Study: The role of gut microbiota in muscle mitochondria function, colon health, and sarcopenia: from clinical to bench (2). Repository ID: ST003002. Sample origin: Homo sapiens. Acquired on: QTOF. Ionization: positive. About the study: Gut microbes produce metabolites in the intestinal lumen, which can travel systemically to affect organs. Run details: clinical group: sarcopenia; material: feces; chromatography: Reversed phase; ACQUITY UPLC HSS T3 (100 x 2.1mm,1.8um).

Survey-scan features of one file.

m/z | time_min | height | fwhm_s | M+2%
271.206 | 9.56 | 4.5e2 | 4 | -
497.360 | 9.56 | 4.5e2 | 5 | -
570.456 | 9.57 | 3.5e2 | 16 | -
149.023 | 9.58 | 1.0e3 | 5 | -
413.304 | 9.58 | 7.8e2 | 3 | -
453.297 | 9.58 | 7.6e2 | 3 | -
279.159 | 9.58 | 6.5e2 | 4 | -
445.331 | 9.58 | 5.6e2 | 25 | -
457.289 | 9.58 | 4.9e2 | 8 | -
335.218 | 9.58 | 3.0e2 | 3 | -
338.316 | 9.59 | 4.1e2 | 5 | -
419.279 | 9.59 | 2.8e2 | 5 | -
457.330 | 9.61 | 8.7e2 | 4 | -
441.372 | 9.61 | 3.3e2 | 3 | -
320.227 | 9.61 | 2.8e2 | 3 | -
499.374 | 9.62 | 9.5e2 | 5 | -
369.263 | 9.62 | 3.9e2 | 2 | -
395.277 | 9.63 | 4.1e2 | 3 | -
485.324 | 9.64 | 6.7e2 | 20 | -
341.206 | 9.65 | 6.1e2 | 4 | -
590.308 | 9.65 | 5.8e2 | 4 | -
186.119 | 9.65 | 3.1e2 | 2 | -
228.129 | 9.66 | 6.0e2 | 26 | -
599.407 | 9.66 | 3.0e2 | 6 | -
618.427 | 9.67 | 1.0e3 | 4 | -
459.345 | 9.69 | 4.7e2 | 14 | -
295.227 | 9.69 | 2.5e2 | 3 | -
283.263 | 9.70 | 4.6e2 | 6 | -
487.374 | 9.72 | 7.6e2 | 4 | -
523.328 | 9.72 | 4.0e2 | 2 | -
941.682 | 9.72 | 4.0e2 | 2 | -
532.336 | 9.73 | 3.8e2 | 3 | -
456.276 | 9.74 | 3.3e2 | 2 | -
341.283 | 9.74 | 8.0e2 | 3 | -
534.354 | 9.74 | 4.9e2 | 2 | -
380.257 | 9.74 | 3.4e2 | 2 | -
415.260 | 9.75 | 1.1e3 | 3 | -
342.300 | 9.75 | 9.8e2 | 4 | -
775.583 | 9.75 | 9.6e2 | 2 | -
857.497 | 9.75 | 8.2e2 | 2 | -
306.279 | 9.75 | 6.5e2 | 4 | -
264.268 | 9.76 | 1.5e3 | 3 | -
897.488 | 9.76 | 5.5e2 | 3 | -
521.193 | 9.76 | 4.6e2 | 2 | -
599.462 | 9.76 | 3.8e2 | 4 | -
647.448 | 9.76 | 3.0e2 | 4 | -
693.504 | 9.77 | 3.0e2 | 5 | -
560.367 | 9.77 | 3.0e2 | 4 | -
431.316 | 9.78 | 5.7e2 | 11 | -
597.447 | 9.78 | 5.3e2 | 6 | -
591.316 | 9.79 | 5.4e2 | 4 | -
447.310 | 9.79 | 4.9e2 | 3 | -
517.349 | 9.79 | 4.6e2 | 17 | -
392.315 | 9.79 | 2.6e2 | 2 | -
428.372 | 9.79 | 5.3e2 | 14 | -
297.243 | 9.79 | 4.7e2 | 16 | -
369.254 | 9.79 | 4.5e2 | 2 | -
319.224 | 9.80 | 4.0e2 | 16 | -
104.993 | 9.80 | 3.3e2 | 5 | -
87.044 | 9.81 | 1.4e3 | 18 | -
475.341 | 9.82 | 1.8e3 | 3 | 19
457.330 | 9.82 | 9.2e2 | 3 | -
163.133 | 9.82 | 4.6e2 | 7 | -
457.367 | 9.82 | 3.2e2 | 3 | -
357.325 | 9.82 | 3.2e2 | 3 | -
614.482 | 9.82 | 2.7e2 | 6 | -
459.346 | 9.83 | 9.2e2 | 11 | -
228.129 | 9.83 | 3.6e2 | 5 | -
431.351 | 9.83 | 2.8e2 | 3 | -
385.347 | 9.83 | 2.6e2 | 3 | -
165.090 | 9.84 | 3.1e2 | 4 | -
345.237 | 9.84 | 1.1e3 | 4 | -
441.335 | 9.85 | 5.7e2 | 15 | -
551.395 | 9.85 | 4.1e2 | 3 | -
448.354 | 9.85 | 3.8e2 | 4 | -
80.948 | 9.85 | 3.0e2 | 3 | -
405.263 | 9.86 | 5.5e2 | 11 | -
499.338 | 9.86 | 3.9e2 | 10 | -
445.330 | 9.86 | 3.5e2 | 7 | -
440.372 | 9.86 | 3.1e2 | 6 | -
553.280 | 9.87 | 1.1e3 | 3 | -
383.342 | 9.87 | 1.0e3 | 14 | -
546.399 | 9.87 | 4.0e2 | 2 | -
529.888 | 9.88 | 5.4e2 | 20 | -
295.227 | 9.88 | 4.4e2 | 6 | -
460.350 | 9.88 | 3.4e2 | 6 | -
591.317 | 9.88 | 3.2e2 | 6 | -
599.407 | 9.88 | 3.2e2 | 17 | -
349.274 | 9.89 | 1.1e3 | 8 | -
529.382 | 9.89 | 3.6e2 | 2 | -
499.373 | 9.89 | 2.7e2 | 5 | -
507.369 | 9.89 | 3.3e2 | 4 | -
444.354 | 9.89 | 2.7e2 | 3 | -
427.356 | 9.90 | 5.3e2 | 18 | -
471.308 | 9.90 | 4.1e2 | 11 | -
502.368 | 9.90 | 3.7e2 | 2 | -
647.447 | 9.90 | 3.1e2 | 3 | -
501.354 | 9.91 | 1.1e3 | 5 | -
441.324 | 9.91 | 6.7e2 | 3 | -
455.313 | 9.91 | 6.5e2 | 4 | -
467.349 | 9.91 | 6.2e2 | 2 | -
615.458 | 9.91 | 5.3e2 | 16 | -
618.426 | 9.91 | 5.2e2 | 7 | -
415.320 | 9.91 | 4.2e2 | 6 | -
417.299 | 9.92 | 1.1e3 | 4 | -
456.318 | 9.92 | 4.6e2 | 2 | -
996.700 | 9.92 | 3.6e2 | 2 | -
358.294 | 9.93 | 4.4e2 | 4 | -
597.447 | 9.93 | 3.4e2 | 5 | -
497.359 | 9.93 | 3.0e2 | 4 | -
641.380 | 9.94 | 1.0e3 | 3 | -
454.389 | 9.94 | 7.1e2 | 8 | -
437.342 | 9.94 | 6.1e2 | 4 | -
455.352 | 9.94 | 5.2e2 | 3 | -
458.346 | 9.94 | 4.0e2 | 5 | -
485.357 | 9.94 | 6.3e2 | 5 | -
952.674 | 9.94 | 6.1e2 | 4 | -
413.340 | 9.94 | 4.1e2 | 3 | -
732.544 | 9.96 | 3.6e2 | 3 | -
343.222 | 9.97 | 5.3e2 | 2 | -
299.257 | 9.97 | 2.9e2 | 2 | -
908.650 | 9.98 | 1.5e3 | 3 | -
463.343 | 9.98 | 7.2e2 | 3 | -
427.245 | 9.99 | 1.4e3 | 3 | -
390.276 | 9.99 | 6.1e2 | 3 | -
465.820 | 9.99 | 5.6e2 | 2 | -
104.993 | 9.99 | 4.1e2 | 5 | -
163.133 | 9.99 | 3.0e2 | 6 | -
229.141 | 9.99 | 2.9e2 | 3 | -
441.332 | 10.00 | 5.8e2 | 6 | -
443.807 | 10.00 | 4.9e2 | 2 | -
305.245 | 10.00 | 3.9e2 | 11 | -
878.601 | 10.01 | 6.4e2 | 4 | -
869.577 | 10.01 | 4.8e2 | 2 | -
618.427 | 10.02 | 3.2e2 | 3 | -
834.577 | 10.04 | 1.8e3 | 4 | -
839.531 | 10.04 | 4.8e2 | 3 | -
645.496 | 10.04 | 3.8e2 | 4 | -
641.380 | 10.04 | 1.0e3 | 3 | -
437.341 | 10.04 | 7.1e2 | 4 | -
825.552 | 10.04 | 6.6e2 | 4 | -
158.963 | 10.04 | 2.6e2 | 8 | -
419.279 | 10.05 | 4.1e2 | 3 | -
600.467 | 10.06 | 1.4e3 | 6 | -
795.505 | 10.06 | 1.2e3 | 4 | -
433.331 | 10.06 | 1.1e3 | 5 | -
605.422 | 10.06 | 3.9e2 | 4 | -
441.261 | 10.07 | 5.4e2 | 3 | -
781.526 | 10.08 | 7.6e2 | 3 | -
556.441 | 10.09 | 1.8e3 | 8 | -
343.222 | 10.09 | 1.6e3 | 5 | -
641.470 | 10.09 | 8.7e2 | 3 | -
316.285 | 10.09 | 4.4e2 | 3 | -
323.295 | 10.09 | 4.0e2 | 2 | -
366.297 | 10.09 | 3.8e2 | 3 | -
767.453 | 10.09 | 3.1e2 | 2 | -
485.323 | 10.10 | 5.1e2 | 20 | -
326.305 | 10.10 | 4.7e2 | 3 | -
737.501 | 10.11 | 7.7e2 | 4 | -
723.427 | 10.11 | 5.4e2 | 3 | -
561.396 | 10.11 | 4.9e2 | 6 | -
517.370 | 10.12 | 6.9e2 | 7 | -
358.331 | 10.13 | 7.1e2 | 4 | -
513.418 | 10.13 | 6.9e2 | 7 | -
590.308 | 10.13 | 5.2e2 | 4 | -
679.402 | 10.14 | 7.9e2 | 4 | -
693.475 | 10.14 | 4.7e2 | 3 | -
473.344 | 10.15 | 1.1e3 | 7 | -
635.375 | 10.16 | 8.4e2 | 4 | -
338.305 | 10.16 | 5.2e2 | 3 | -
641.380 | 10.17 | 6.1e2 | 3 | -
591.349 | 10.17 | 5.9e2 | 3 | -
80.948 | 10.17 | 2.5e2 | 3 | -
283.261 | 10.18 | 3.5e2 | 4 | -
424.363 | 10.18 | 1.8e3 | 7 | -
429.318 | 10.18 | 1.3e3 | 7 | -
644.493 | 10.18 | 1.3e3 | 4 | -
489.318 | 10.18 | 4.2e2 | 10 | -
526.394 | 10.19 | 1.4e3 | 3 | -
425.342 | 10.19 | 1.3e3 | 6 | -
385.292 | 10.19 | 7.4e2 | 6 | -
531.350 | 10.19 | 6.7e2 | 3 | -
341.266 | 10.20 | 3.8e2 | 3 | -
158.964 | 10.20 | 2.9e2 | 5 | -
380.337 | 10.21 | 9.3e2 | 6 | -
484.362 | 10.21 | 5.7e2 | 13 | -
469.331 | 10.21 | 5.1e2 | 3 | -
601.470 | 10.21 | 4.0e2 | 5 | -
89.060 | 10.21 | 3.8e2 | 7 | -
195.122 | 10.21 | 3.0e2 | 4 | -
617.418 | 10.22 | 7.6e2 | 4 | -
283.263 | 10.22 | 4.7e2 | 22 | -
445.366 | 10.23 | 1.1e3 | 4 | -
165.091 | 10.23 | 8.9e2 | 5 | -
475.342 | 10.23 | 3.0e2 | 14 | -
590.309 | 10.23 | 5.1e2 | 3 | -
181.123 | 10.23 | 4.0e2 | 19 | -
305.245 | 10.23 | 3.6e2 | 13 | -
431.316 | 10.23 | 3.2e2 | 3 | -
480.403 | 10.23 | 3.2e2 | 9 | -
